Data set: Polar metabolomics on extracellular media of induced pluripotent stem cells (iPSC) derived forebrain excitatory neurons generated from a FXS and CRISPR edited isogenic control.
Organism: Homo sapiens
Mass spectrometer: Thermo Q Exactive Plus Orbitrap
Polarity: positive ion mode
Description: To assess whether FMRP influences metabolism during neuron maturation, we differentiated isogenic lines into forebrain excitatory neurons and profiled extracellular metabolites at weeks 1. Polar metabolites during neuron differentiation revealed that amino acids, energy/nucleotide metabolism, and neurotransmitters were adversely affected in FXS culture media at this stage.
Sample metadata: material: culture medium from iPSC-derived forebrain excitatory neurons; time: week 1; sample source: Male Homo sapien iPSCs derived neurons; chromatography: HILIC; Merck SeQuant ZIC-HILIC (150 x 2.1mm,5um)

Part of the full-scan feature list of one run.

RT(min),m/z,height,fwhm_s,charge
12.96,90.092,5.7e5,9,-
12.98,144.982,1.9e6,96,-
12.98,130.159,9.6e5,23,-
12.98,111.092,7.4e5,23,-
13.08,123.041,1.0e6,14,-
13.10,116.071,2.8e6,43,-
13.20,74.097,1.2e7,9,-
13.20,88.076,3.1e6,25,-
13.20,86.097,7.9e5,10,-
13.20,90.092,6.9e5,17,-
13.22,386.206,1.3e6,25,1
13.25,175.119,4.8e7,25,1
13.25,74.097,1.1e7,16,-
13.25,181.139,1.4e6,25,-
13.25,197.101,9.2e5,25,1
13.25,158.092,6.0e5,23,1
13.25,219.109,5.5e5,22,1
13.27,176.116,6.9e5,25,1
13.27,130.098,5.6e5,17,-
13.30,116.071,2.7e6,87,-
13.37,130.159,9.0e5,22,-
13.39,74.097,1.1e7,10,-
13.44,86.097,8.1e5,28,-
13.44,111.092,7.2e5,14,-
13.44,112.087,7.0e5,7,-
13.56,74.097,1.2e7,6,-
13.56,111.092,7.3e5,6,-
13.56,112.087,6.1e5,15,-
13.61,74.097,1.3e7,10,-
13.63,146.980,8.5e5,35,-
13.68,111.092,8.2e5,7,-
13.68,90.092,6.4e5,22,-
13.76,90.092,6.3e5,10,-
13.78,74.097,1.2e7,15,-
13.78,123.040,1.1e6,42,1
13.80,111.092,7.5e5,15,-
13.80,112.087,6.0e5,17,-
13.93,132.102,9.6e5,9,-
14.00,74.097,1.3e7,23,-
14.00,111.092,8.0e5,23,-
14.00,90.092,6.8e5,15,-
14.05,123.040,1.1e6,13,-
14.19,132.102,1.0e6,10,-
14.19,90.092,7.0e5,13,-
14.34,74.097,1.4e7,23,-
14.34,88.076,3.3e6,19,-
14.34,130.159,1.2e6,58,-
14.36,136.062,5.5e5,28,-
14.41,111.092,1.2e6,6,-
14.43,88.076,3.5e6,10,-
14.43,113.108,1.7e6,54,-
14.46,72.081,1.5e6,94,-
14.46,132.102,1.1e6,10,-
14.46,86.097,8.1e5,13,-
14.51,74.097,1.4e7,29,-
14.53,123.041,1.0e6,9,-
14.63,86.097,7.9e5,93,-
14.68,111.092,7.7e5,9,-
14.70,90.092,7.3e5,12,-
14.89,90.092,7.2e5,13,-
15.01,123.040,1.0e6,13,-
15.01,111.092,7.4e5,25,-
15.06,90.092,7.0e5,10,-
15.14,74.097,1.3e7,9,-
15.14,123.041,1.0e6,12,-
15.16,111.092,7.2e5,9,-
15.26,74.097,1.4e7,13,-
15.33,111.092,6.9e5,15,-
15.40,123.041,1.0e6,22,-
15.43,136.062,5.6e5,71,-
15.45,74.097,1.4e7,9,-
15.50,74.097,1.5e7,4,-
15.50,90.092,7.4e5,23,-
15.52,111.092,7.1e5,10,-
15.57,74.097,1.4e7,6,-
15.62,132.102,9.6e5,49,-
15.62,90.092,7.3e5,10,-
15.64,123.041,1.0e6,9,-
15.69,74.097,1.4e7,4,-
15.69,111.092,6.7e5,7,-
15.79,111.092,6.8e5,12,-
15.81,74.097,1.4e7,20,-
15.81,88.076,3.8e6,22,-
15.81,123.041,1.0e6,32,-
15.91,90.092,7.5e5,19,-
15.98,74.097,1.4e7,19,-
15.98,111.092,6.6e5,35,-
16.03,116.071,2.1e6,89,-
16.10,72.081,1.9e6,84,-
16.15,86.097,6.9e5,22,-
16.18,90.092,7.8e5,12,-
16.27,72.081,1.9e6,10,-
